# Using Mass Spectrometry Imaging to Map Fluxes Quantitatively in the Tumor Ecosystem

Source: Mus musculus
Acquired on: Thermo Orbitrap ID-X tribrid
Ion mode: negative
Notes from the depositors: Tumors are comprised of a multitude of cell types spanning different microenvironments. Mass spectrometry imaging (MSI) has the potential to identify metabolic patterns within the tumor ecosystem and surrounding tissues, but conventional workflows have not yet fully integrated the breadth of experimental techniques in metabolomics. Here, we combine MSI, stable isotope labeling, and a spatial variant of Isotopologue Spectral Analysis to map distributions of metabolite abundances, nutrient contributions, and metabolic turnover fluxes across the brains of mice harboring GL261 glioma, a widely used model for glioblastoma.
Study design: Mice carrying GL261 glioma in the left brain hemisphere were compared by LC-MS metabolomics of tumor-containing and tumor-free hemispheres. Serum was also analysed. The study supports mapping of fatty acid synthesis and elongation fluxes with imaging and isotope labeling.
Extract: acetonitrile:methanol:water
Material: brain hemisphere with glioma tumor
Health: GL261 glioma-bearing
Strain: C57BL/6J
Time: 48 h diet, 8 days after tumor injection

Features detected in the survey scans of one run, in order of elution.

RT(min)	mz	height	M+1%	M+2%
1.87	102.056	2.9e3	-	-
1.87	483.760	2.7e3	-	-
1.87	135.029	2.7e3	-	-
1.87	175.061	2.4e3	-	-
1.87	96.970	2.3e3	-	-
1.87	96.960	1.9e3	-	-
1.87	132.011	1.6e3	-	-
1.90	130.051	1.2e4	-	-
1.90	189.004	9.2e3	-	-
1.90	161.009	9.0e3	-	-
1.90	78.959	5.2e3	-	-
1.90	163.025	3.3e3	-	-
1.90	93.019	2.5e3	-	-
1.90	380.257	1.9e3	-	-
1.93	117.019	1.5e4	-	-
1.93	79.030	3.8e3	-	-
1.93	252.088	2.9e3	-	-
1.93	319.048	1.4e3	-	-
1.96	281.099	6.8e3	-	-
1.96	187.037	4.9e3	-	-
1.96	168.014	2.7e3	-	-
1.96	126.903	2.1e3	-	-
1.96	322.077	1.7e3	-	-
1.96	400.054	1.4e3	-	-
1.99	88.040	1.7e4	-	-
1.99	235.954	5.8e3	-	-
1.99	146.966	5.4e3	-	-
1.99	316.120	2.8e3	-	-
1.99	339.927	2.2e3	-	-
1.99	143.107	1.9e3	-	-
1.99	481.248	1.8e3	-	-
1.99	309.113	1.6e3	-	-
2.02	78.959	3.9e3	-	-
2.02	89.003	3.2e3	-	-
2.02	146.082	2.3e3	-	-
2.02	273.077	2.0e3	-	-
2.02	92.032	1.9e3	-	-
2.05	482.256	7.4e3	-	-
2.05	89.043	4.8e3	-	-
2.05	115.020	3.9e3	-	-
2.05	709.018	1.3e3	-	-
2.08	89.004	7.4e3	-	-
2.08	89.017	5.8e3	-	-
2.08	89.045	5.2e3	-	-
2.08	336.899	4.5e3	-	-
2.08	311.169	4.2e3	-	-
2.08	89.017	3.7e3	-	-
2.08	89.050	3.0e3	-	-
2.08	298.989	2.4e3	-	-
2.08	88.998	2.2e3	-	-
2.08	297.153	2.1e3	-	-
2.11	88.773	3.6e3	-	-
2.11	196.028	3.0e3	-	-
2.11	524.398	2.9e3	-	-
2.11	271.975	2.7e3	-	-
2.14	181.050	2.7e4	-	-
2.14	89.027	9.6e3	-	-
2.14	89.028	8.1e3	-	-
2.14	288.986	6.5e3	-	-
2.14	83.025	4.6e3	-	-
2.14	190.072	3.0e3	-	-
2.14	89.033	2.9e3	-	-
2.14	89.055	2.8e3	-	-
2.14	88.993	2.8e3	-	-
2.14	89.276	2.1e3	-	-
2.14	89.009	2.0e3	-	-
2.14	339.200	1.7e3	-	-
2.14	88.990	1.6e3	-	-
2.17	221.012	1.8e4	-	-
2.17	173.494	1.3e4	-	-
2.17	192.998	6.1e3	-	-
2.17	227.067	3.5e3	-	-
2.17	163.039	2.3e3	-	-
2.17	119.050	2.2e3	-	-
2.17	114.024	1.8e3	-	-
2.17	452.923	1.7e3	-	-
2.20	111.019	1.9e4	-	-
2.20	89.019	1.3e4	-	-
2.20	89.029	1.2e4	-	-
2.20	269.980	8.3e3	-	-
2.20	89.021	7.8e3	-	-
2.20	181.048	7.6e3	-	-
2.20	160.061	5.7e3	-	-
2.20	325.185	5.0e3	-	-
2.20	348.953	3.8e3	-	-
2.20	88.973	3.2e3	-	-
2.20	396.866	3.1e3	-	-
2.20	279.069	3.1e3	-	-
2.20	89.075	2.8e3	-	-
2.20	89.015	2.4e3	-	-
2.20	89.057	1.8e3	-	-
2.20	215.129	1.5e3	-	-
2.20	452.928	1.5e3	-	-
2.23	134.047	3.0e4	-	-
2.23	154.947	1.5e4	-	-
2.23	129.019	1.3e4	-	-
2.23	152.002	1.0e4	-	-
2.23	96.977	9.4e3	-	-
2.23	135.045	9.3e3	-	-
2.23	112.051	8.3e3	-	-
2.23	89.030	8.2e3	-	-
2.23	201.057	7.6e3	-	-
2.23	89.031	7.1e3	-	-
2.23	78.967	5.1e3	-	-
2.23	89.032	3.6e3	-	-
2.23	89.034	3.0e3	-	-
2.23	474.843	2.4e3	-	-
2.23	200.061	1.6e3	-	-
2.23	89.012	1.6e3	-	-
2.23	335.902	1.6e3	-	-
2.26	172.958	1.4e4	-	-
2.26	89.045	3.9e3	-	-
2.26	89.036	2.9e3	-	-
2.26	248.080	1.5e3	-	-
2.29	166.054	3.1e4	-	-
2.29	157.123	5.8e3	-	-
2.29	132.929	2.3e3	-	-
2.29	115.076	1.3e3	-	-
2.32	95.980	2.6e4	-	-
2.32	191.020	1.0e4	-	-
2.32	85.030	9.6e3	-	-
2.32	77.970	7.5e3	-	-
2.32	78.959	5.2e3	-	-
2.32	73.029	4.9e3	-	-
2.32	87.045	4.4e3	-	-
2.32	175.025	4.0e3	-	-
2.32	75.009	3.3e3	-	-
2.32	147.030	3.0e3	-	-
2.32	195.906	2.7e3	-	-
2.32	474.844	2.7e3	-	-
2.32	257.925	2.1e3	-	-
2.32	414.877	2.0e3	-	-
2.32	80.965	1.6e3	-	-
2.32	259.921	1.5e3	-	-
2.35	91.021	2.3e4	-	-
2.35	336.899	9.2e3	25	-
2.35	199.038	7.7e3	-	-
2.35	258.921	7.4e3	-	-
2.35	130.931	5.6e3	-	-
2.35	272.883	5.5e3	-	-
2.35	146.046	2.2e3	-	-
2.35	335.903	2.2e3	-	-
2.35	372.971	2.2e3	-	-
2.35	173.082	2.0e3	-	-
2.35	170.997	1.9e3	-	-
2.35	166.051	1.7e3	-	-
2.35	138.019	1.7e3	-	-
2.35	709.019	1.6e3	-	-
2.35	310.902	1.3e3	-	-
2.39	154.947	2.9e4	-	-
2.39	119.035	1.0e4	-	-
2.39	235.954	8.4e3	-	-
2.39	106.981	4.7e3	-	-
2.39	93.019	3.4e3	-	-
2.39	292.892	2.1e3	-	-
2.39	171.030	1.8e3	-	-
2.39	313.931	1.5e3	-	-
2.39	93.973	1.5e3	-	-
2.42	92.022	5.6e3	-	-
2.42	187.025	4.5e3	-	-
2.42	232.925	4.2e3	-	-
2.42	121.041	4.2e3	-	-
2.42	820.565	2.9e3	-	-
2.42	173.957	2.7e3	-	-
2.42	173.984	2.2e3	-	-
2.42	403.944	2.1e3	-	-
2.42	115.040	2.1e3	-	-
2.42	194.940	2.0e3	-	-
2.42	96.960	1.7e3	-	-
2.42	156.944	1.7e3	-	-
2.42	663.570	1.6e3	-	-
2.42	298.990	1.5e3	-	-
2.45	198.954	6.5e3	-	-
2.45	144.975	4.8e3	-	-
2.45	140.986	4.4e3	-	-
2.45	276.932	4.1e3	-	-
2.45	117.928	3.1e3	-	-
2.45	510.381	2.6e3	-	-
2.45	147.030	2.4e3	-	-
2.45	115.076	2.3e3	-	-
2.45	154.945	2.1e3	-	-
2.45	129.092	2.0e3	-	-
2.45	338.894	1.5e3	-	-
2.48	79.957	1.7e4	-	-
2.48	119.035	1.2e4	-	-
2.48	106.981	1.2e4	-	-
2.48	99.009	7.9e3	-	-
2.48	325.967	5.2e3	-	-
2.48	96.985	4.4e3	-	-
2.48	173.082	2.6e3	-	-
2.48	155.947	2.5e3	-	-
2.48	93.009	1.6e3	-	-
2.51	482.337	2.4e4	-	-
2.51	236.005	1.4e4	-	-
2.51	101.061	5.4e3	-	-
2.51	254.015	4.2e3	-	-
2.51	404.033	4.1e3	-	-
2.51	143.107	3.2e3	-	-
2.51	116.035	3.0e3	-	-
2.51	102.056	3.0e3	-	-
2.51	447.043	1.7e3	-	-
2.51	573.359	1.5e3	-	-
2.51	197.958	1.4e3	-	-
2.54	135.044	2.4e4	-	-
2.54	466.353	1.7e4	-	-
2.54	87.045	1.0e4	-	-
2.54	103.038	7.6e3	-	-
2.54	448.040	5.9e3	-	-
2.54	80.965	4.5e3	-	-
2.54	98.025	4.1e3	-	-
2.54	448.364	3.9e3	-	-
2.54	79.030	2.9e3	-	-
2.54	174.955	2.2e3	-	-
2.54	359.124	2.2e3	-	-
2.54	187.097	1.4e3	-	-
2.57	146.046	7.7e3	-	-
2.57	115.076	2.6e3	-	-
2.57	132.929	2.5e3	-	-
2.57	526.019	2.2e3	-	-
2.60	77.970	1.1e4	-	-
2.60	541.173	2.4e3	-	-
2.60	255.089	2.2e3	-	-
2.60	122.976	1.4e3	-	-
2.60	116.071	1.4e3	-	-
2.63	92.025	2.9e4	-	-
2.63	329.085	1.5e4	11	-
2.63	78.967	7.2e3	-	-
2.63	116.035	5.2e3	-	-
2.63	130.931	4.9e3	-	-
2.63	99.020	3.2e3	-	-
2.63	555.169	3.0e3	-	-
2.63	117.019	2.7e3	-	-
2.63	192.023	2.3e3	-	-
2.63	444.130	2.3e3	-	-
2.63	892.534	2.0e3	-	-
2.63	350.071	2.0e3	-	-
2.63	141.019	1.7e3	-	-
2.63	117.019	1.7e3	-	-
2.66	266.085	2.3e4	21	-
2.66	101.024	1.5e4	-	-
2.66	155.010	1.4e4	-	-
2.66	157.123	1.4e4	-	-
2.66	266.083	8.9e3	-	-
2.66	75.009	7.5e3	-	-
2.66	121.029	7.5e3	-	-
2.66	130.087	5.1e3	-	-
2.66	440.107	3.2e3	-	-
2.66	477.177	3.1e3	-	-
2.66	134.057	3.0e3	-	-
2.66	147.066	2.4e3	-	-
2.66	134.054	2.4e3	-	-
2.66	179.059	2.1e3	-	-
2.66	134.039	1.8e3	-	-
2.66	134.055	1.6e3	-	-
2.66	235.040	1.6e3	-	-
2.69	326.111	2.7e4	21	-
2.69	687.447	1.3e4	47	-
2.69	288.072	8.7e3	-	-
2.69	199.025	8.0e3	-	-
2.69	133.051	7.6e3	-	-
2.69	161.009	4.1e3	-	-
2.69	161.045	4.1e3	-	-
2.69	130.051	3.1e3	-	-
2.69	302.066	3.1e3	-	-
2.69	159.030	3.0e3	-	-
2.69	356.120	3.0e3	-	-
2.69	129.056	2.9e3	-	-
2.69	280.105	2.1e3	-	-
2.69	313.092	2.1e3	-	-
2.69	293.100	2.1e3	-	-
2.69	149.047	1.7e3	-	-
2.71	356.136	1.1e4	20	-
2.71	146.046	1.0e4	-	-
2.71	107.035	8.7e3	-	-
2.71	134.041	6.6e3	-	-
2.71	175.025	5.1e3	-	-
2.71	197.043	2.5e3	-	-
2.71	134.036	2.1e3	-	-
2.74	201.113	1.5e4	-	-
2.74	104.043	1.2e4	-	-
2.74	87.009	8.1e3	-	-
2.74	123.902	5.4e3	-	-
2.74	173.009	3.8e3	-	-
2.74	114.056	1.7e3	-	-
2.74	255.032	1.6e3	-	-
2.77	77.970	1.4e4	-	-
2.77	96.985	5.2e3	-	-
2.77	198.954	5.1e3	-	-
2.77	199.170	3.5e3	-	-
2.77	133.039	2.3e3	-	-
2.77	326.056	2.1e3	-	-
2.77	160.949	1.6e3	-	-
2.77	388.074	1.4e3	-	-
2.80	100.053	1.2e4	-	-
2.80	78.967	8.5e3	-	-
2.80	74.991	7.6e3	-	-
2.80	482.328	7.0e3	-	-
2.80	114.936	6.1e3	-	-
2.80	125.994	3.9e3	-	-
2.80	190.035	3.0e3	-	-
2.80	96.970	2.6e3	-	-
2.80	202.079	2.0e3	-	-
2.83	93.001	3.1e4	-	-
2.83	482.333	2.6e4	18	-
2.83	85.029	1.8e4	-	-
2.83	154.947	1.5e4	-	-
2.83	395.132	1.0e4	-	-
2.83	92.022	1.0e4	-	-
2.83	144.975	9.8e3	-	-
2.83	161.045	9.0e3	-	-
2.83	255.229	7.3e3	-	-
2.83	147.030	7.0e3	-	-
2.83	125.900	3.6e3	-	-
2.83	482.321	3.5e3	-	-
2.83	94.030	2.9e3	-	-
2.86	186.045	1.2e4	-	-
2.86	454.289	9.0e3	-	-
2.86	128.033	7.5e3	-	-
2.89	91.040	3.0e4	-	-
2.89	75.962	2.8e4	-	-
2.89	146.046	2.5e4	-	-
2.89	659.413	1.6e4	47	-
2.89	518.316	1.3e4	-	-
2.89	101.061	8.4e3	-	-
2.89	115.040	5.3e3	-	-
2.89	125.899	4.2e3	-	-
2.89	549.391	3.8e3	-	-
2.89	142.051	3.6e3	-	-
2.89	96.009	2.9e3	-	-
2.92	521.360	2.6e4	-	-
2.92	157.123	2.5e4	-	-
2.92	104.043	2.0e4	-	-
2.92	77.970	1.9e4	-	-
2.92	99.009	1.7e4	-	-
2.92	71.014	1.2e4	-	-
2.92	121.029	1.2e4	-	-
2.92	132.929	9.9e3	-	-
2.92	144.030	8.3e3	-	-
2.92	96.985	7.6e3	-	-
2.92	106.981	7.4e3	-	-
2.92	114.936	6.7e3	-	-
2.92	482.255	6.5e3	-	-
2.92	227.165	5.1e3	-	-
2.92	302.052	5.0e3	-	-
2.92	177.034	4.7e3	-	-
2.92	179.056	4.6e3	-	-
2.92	183.103	4.5e3	-	-
2.92	241.217	4.5e3	-	-
2.92	151.040	3.4e3	-	-
2.92	84.009	3.4e3	-	-
2.94	78.967	1.4e4	-	-
2.94	87.009	1.1e4	-	-
2.94	129.056	6.4e3	-	-
2.94	112.050	6.2e3	-	-
2.94	311.169	5.1e3	-	-
2.94	93.035	4.8e3	-	-
2.94	120.587	3.4e3	-	-
2.97	480.370	2.7e4	32	-
2.97	270.812	1.9e4	-	-
2.97	155.002	1.5e4	-	-
2.97	173.009	1.3e4	-	-
2.97	221.012	1.1e4	-	-
2.97	199.170	8.3e3	-	-
2.97	130.087	7.4e3	-	-
2.97	420.333	6.9e3	-	-
2.97	430.291	6.6e3	-	-
2.97	98.025	6.4e3	-	-
2.97	148.040	5.8e3	-	-
2.97	102.056	5.7e3	-	-
2.97	221.155	5.3e3	-	-
2.97	113.581	5.1e3	-	-
2.97	559.378	4.7e3	-	-
2.97	117.019	4.6e3	-	-
2.97	191.056	4.5e3	-	-
2.97	238.128	4.0e3	-	-
2.97	510.380	4.0e3	-	-
2.97	208.119	4.0e3	-	-
2.97	468.360	3.2e3	-	-
2.97	129.092	2.9e3	-	-
2.97	320.062	2.8e3	-	-
3.00	83.025	2.2e4	-	-
3.00	454.293	1.6e4	-	-
3.00	129.039	1.5e4	-	-
3.00	101.061	1.1e4	-	-
3.00	227.202	9.8e3	-	-
3.00	71.014	9.4e3	-	-
3.00	169.098	9.2e3	-	-
3.00	99.020	6.8e3	-	-
3.00	820.570	5.1e3	-	-
3.00	283.259	3.5e3	-	-
3.00	117.036	3.3e3	-	-
3.00	78.974	3.3e3	-	-
3.00	137.027	2.2e3	-	-
3.03	75.962	2.6e4	-	-
3.03	171.139	1.0e4	-	-
3.03	99.926	8.8e3	-	-
3.03	435.323	8.8e3	-	-
3.03	93.019	8.3e3	-	-
3.03	522.363	7.1e3	-	-
3.03	138.020	6.1e3	-	-
